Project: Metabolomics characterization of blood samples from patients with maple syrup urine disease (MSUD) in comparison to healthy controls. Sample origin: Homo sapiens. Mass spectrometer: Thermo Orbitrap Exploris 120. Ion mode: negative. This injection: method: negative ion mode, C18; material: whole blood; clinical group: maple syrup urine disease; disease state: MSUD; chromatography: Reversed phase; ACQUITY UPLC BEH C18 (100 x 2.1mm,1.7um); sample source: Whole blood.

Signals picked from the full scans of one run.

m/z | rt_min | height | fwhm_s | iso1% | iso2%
410.903 | 0.57 | 2.8e5 | 3 | - | -
304.856 | 0.57 | 2.5e5 | 4 | - | -
66.010 | 0.57 | 2.2e5 | 20 | - | -
299.135 | 0.57 | 2.1e5 | 2 | - | -
306.853 | 0.57 | 2.0e5 | 4 | - | -
298.911 | 0.57 | 2.0e5 | 3 | - | -
281.124 | 0.57 | 2.0e5 | 2 | - | -
340.864 | 0.57 | 1.9e5 | 2 | - | -
284.099 | 0.57 | 1.8e5 | 5 | - | -
190.988 | 0.57 | 1.8e5 | 3 | - | -
281.051 | 0.57 | 1.7e5 | 4 | - | -
316.723 | 0.57 | 1.7e5 | 3 | - | -
388.856 | 0.57 | 1.7e5 | 4 | - | -
184.832 | 0.57 | 1.5e5 | 4 | - | -
148.980 | 0.57 | 1.5e5 | 3 | - | -
214.950 | 0.57 | 1.5e5 | 4 | - | -
154.928 | 0.57 | 1.4e5 | 4 | - | -
443.916 | 0.57 | 1.3e5 | 4 | - | -
291.072 | 0.57 | 1.3e5 | 2 | - | -
338.969 | 0.57 | 1.2e5 | 5 | - | -
324.914 | 0.57 | 1.2e5 | 3 | - | -
186.017 | 0.57 | 1.2e5 | 3 | - | -
380.786 | 0.57 | 1.1e5 | 4 | - | -
295.084 | 0.57 | 1.1e5 | 4 | - | -
267.963 | 0.57 | 1.1e5 | 4 | - | -
467.960 | 0.57 | 1.0e5 | 2 | - | -
180.931 | 0.57 | 1.0e5 | 4 | - | -
309.083 | 0.57 | 1.0e5 | 3 | - | -
314.726 | 0.57 | 9.7e4 | 4 | - | -
314.906 | 0.57 | 9.6e4 | 2 | - | -
242.790 | 0.57 | 9.6e4 | 4 | - | -
340.927 | 0.57 | 9.4e4 | 5 | - | -
372.843 | 0.57 | 9.2e4 | 4 | - | -
174.088 | 0.57 | 8.9e4 | 5 | - | -
378.789 | 0.57 | 8.6e4 | 4 | - | -
184.002 | 0.57 | 8.5e4 | 3 | - | -
390.815 | 0.57 | 8.5e4 | 4 | - | -
484.836 | 0.57 | 7.8e4 | 4 | - | -
186.038 | 0.57 | 7.6e4 | 3 | - | -
174.002 | 0.57 | 7.6e4 | 2 | - | -
